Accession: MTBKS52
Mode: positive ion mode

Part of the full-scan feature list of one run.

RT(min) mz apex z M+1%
12.71 143.961 3.9e1 - -
12.71 113.968 2.6e1 - -
12.72 546.323 3.9e1 - -
12.72 140.996 2.8e1 - -
12.74 622.371 3.2e1 - -
12.76 588.365 4.1e1 - -
12.76 182.967 1.9e1 - -
12.77 158.961 2.9e1 - -
12.78 140.999 2.3e1 - -
12.81 139.992 6.2e1 - -
12.81 143.960 3.7e1 - -
12.82 145.957 1.9e1 - -
12.85 141.961 3.5e1 - -
12.85 140.993 2.7e1 - -
12.87 421.273 1.7e1 - -
12.88 158.965 3.3e1 - -
12.88 141.988 2.4e1 - -
12.90 489.261 3.6e1 - -
12.92 141.984 2.8e1 - -
12.92 110.020 2.1e1 - -
12.95 491.282 5.9e1 - -
12.95 473.156 2.8e1 - -
12.96 182.969 2.4e1 - -
12.96 546.324 5.3e1 - -
12.96 532.278 4.4e1 - -
12.96 473.266 4.3e1 1 39
12.97 565.202 4.3e1 - -
12.97 545.396 2.5e1 - -
12.97 492.286 1.9e1 - -
12.97 165.988 1.7e1 - -
12.99 588.360 3.5e1 - -
12.99 545.381 3.3e1 - -
13.00 141.967 3.9e1 - -
13.01 873.523 7.7e1 1 49
13.01 303.689 2.5e1 - -
13.01 549.417 6.3e1 - -
13.01 465.214 6.1e1 2 53
13.01 896.502 5.2e1 1 47
13.01 111.520 3.8e1 - -
13.01 622.378 2.3e1 - -
13.04 659.363 4.6e1 - -
13.04 466.220 2.9e1 2 45
13.06 139.990 6.1e1 - -
13.07 139.987 6.4e1 - -
13.07 184.987 4.6e1 1 11
13.08 158.964 3.1e1 - -
13.08 550.423 2.1e1 - -
13.09 110.017 2.0e1 - -
13.10 545.385 3.4e1 - -
13.10 465.720 2.9e1 - -
13.10 112.517 2.9e1 - -
13.12 549.410 5.6e1 - -
13.12 111.519 3.9e1 - -
13.12 890.554 3.3e1 1 61
13.12 182.964 3.1e1 - -
13.12 465.219 5.2e1 - -
13.12 693.473 2.6e1 - -
13.13 335.257 2.2e1 - -
13.13 659.375 2.1e1 - -
13.13 223.993 2.0e1 - -
13.13 693.456 1.7e1 - -
13.14 353.271 6.1e1 - -
13.16 241.884 1.8e1 - -
13.17 335.264 2.0e1 - -
13.18 113.963 2.4e1 - -
13.19 184.988 4.8e1 - -
13.20 141.960 2.6e1 - -
13.22 339.279 1.9e1 - -
13.23 435.250 5.7e1 - -
13.23 243.889 2.8e1 - -
13.24 869.494 2.2e1 - -
13.24 186.984 1.9e1 - -
13.25 491.165 4.5e1 1 36
13.25 113.013 2.3e1 - -
13.26 418.246 3.3e1 - -
13.27 184.987 5.3e1 - -
13.27 263.239 4.9e1 - -
13.27 491.172 4.8e1 - -
13.27 493.173 3.5e1 - -
13.28 113.966 2.3e1 - -
13.30 139.989 7.5e1 - -
13.30 141.986 3.1e1 - -
13.35 140.996 3.8e1 - -
13.36 145.956 2.1e1 - -
13.37 353.271 7.6e1 1 17
13.38 143.961 5.1e1 - -
13.38 335.258 2.4e1 - -
13.40 143.959 4.4e1 - -
13.42 182.967 3.4e1 - -
13.42 223.992 2.5e1 - -
13.43 417.244 3.5e1 - -
13.43 243.886 2.8e1 - -
13.43 165.995 1.8e1 - -
13.44 491.174 2.4e1 - -
13.45 241.886 1.7e1 - -
13.47 165.990 1.7e1 - -
13.48 142.991 1.9e1 - -
13.49 140.993 4.1e1 - -
13.50 338.284 2.8e1 - -
13.50 165.990 1.7e1 - -
13.50 243.890 2.3e1 - -
13.51 529.395 3.2e1 - -
13.51 457.237 1.9e1 - -
13.52 537.185 3.3e1 - -
13.53 271.091 3.5e1 - -
13.53 140.997 3.2e1 - -
13.53 492.288 1.8e1 - -
13.54 113.016 3.2e1 - -
13.54 101.071 2.1e1 - -
13.55 336.320 2.3e1 - -
13.56 473.270 5.6e1 - -
13.56 271.095 4.9e1 - -
13.56 580.206 2.8e1 - -
13.56 895.464 1.7e1 - -
13.56 917.517 3.5e1 - -
13.56 336.328 1.7e1 - -
13.57 491.275 6.0e1 - -
13.57 894.500 3.5e1 - -
13.58 893.485 6.5e1 - -
13.58 947.525 4.5e1 - -
13.58 512.228 3.6e1 - -
13.58 531.261 2.8e1 - -
13.58 685.123 2.4e1 - -
13.58 888.524 1.8e1 - -
13.59 511.226 6.0e1 2 57
13.59 304.974 5.3e1 - -
13.59 313.260 4.8e1 - -
13.59 578.200 4.7e1 - -
13.59 536.186 3.9e1 - -
13.59 1019.460 3.2e1 1 50
13.59 528.331 3.0e1 - -
13.59 991.552 2.8e1 - -
13.59 291.111 2.4e1 - -
13.59 1503.699 1.8e1 1 100
13.60 537.196 5.4e1 - -
13.60 539.682 2.3e1 - -
13.61 711.201 6.4e1 - -
13.61 578.192 4.2e1 - -
13.61 141.987 3.2e1 - -
13.61 467.272 2.7e1 - -
13.61 527.236 2.6e1 - -
13.61 110.019 2.1e1 - -
13.61 1504.741 1.6e1 - -
13.61 780.323 1.6e1 - -
13.61 540.186 6.8e1 - -
13.61 290.608 6.6e1 - -
13.61 291.605 3.5e1 - -
13.61 538.192 2.6e1 - -
13.61 531.274 2.5e1 - -
13.61 1121.382 1.9e1 1 84
13.61 973.471 1.7e1 - -
13.61 313.909 1.7e1 - -
13.62 639.124 3.2e1 - -
13.62 300.980 3.1e1 - -
13.62 165.990 1.7e1 - -
13.63 948.528 2.3e1 - -
13.64 543.177 1.9e1 - -
13.67 917.514 2.7e1 1 60
13.67 580.220 2.3e1 - -
13.67 184.984 4.3e1 - -
13.69 270.095 6.1e1 - -
13.69 435.253 1.8e1 - -
13.69 263.239 1.7e1 - -
13.70 110.015 1.7e1 - -
13.71 277.218 2.3e1 - -
13.72 473.260 1.6e1 - -
13.72 491.163 1.6e1 - -
13.74 336.326 6.5e1 - -
13.74 223.992 2.3e1 - -
13.75 376.323 2.0e1 - -
13.75 145.958 1.9e1 - -
13.75 142.992 1.8e1 - -
13.76 337.275 4.6e1 - -
13.76 141.986 3.6e1 - -
13.77 243.888 3.1e1 - -
13.77 158.962 2.2e1 - -
13.77 100.010 1.7e1 - -
13.78 115.966 3.3e1 - -
13.78 263.236 2.3e1 - -
13.79 141.958 2.6e1 - -
13.79 241.882 2.1e1 - -
13.80 182.965 2.8e1 - -
13.82 113.964 2.0e1 - -
13.84 141.981 4.3e1 - -
13.84 101.071 2.2e1 - -
13.84 165.988 2.0e1 - -
13.85 145.954 1.9e1 - -
13.87 417.241 3.4e1 - -
13.89 100.011 2.0e1 - -
13.89 184.984 6.6e1 - -
13.89 457.227 2.4e1 - -
13.91 142.989 1.9e1 - -
13.93 115.967 3.9e1 - -
13.94 184.987 6.5e1 - -
13.97 158.962 2.1e1 - -
13.99 284.916 1.9e1 - -
14.00 145.957 2.5e1 - -
14.00 284.909 2.1e1 - -
14.00 140.996 4.9e1 - -
14.00 165.988 2.0e1 - -
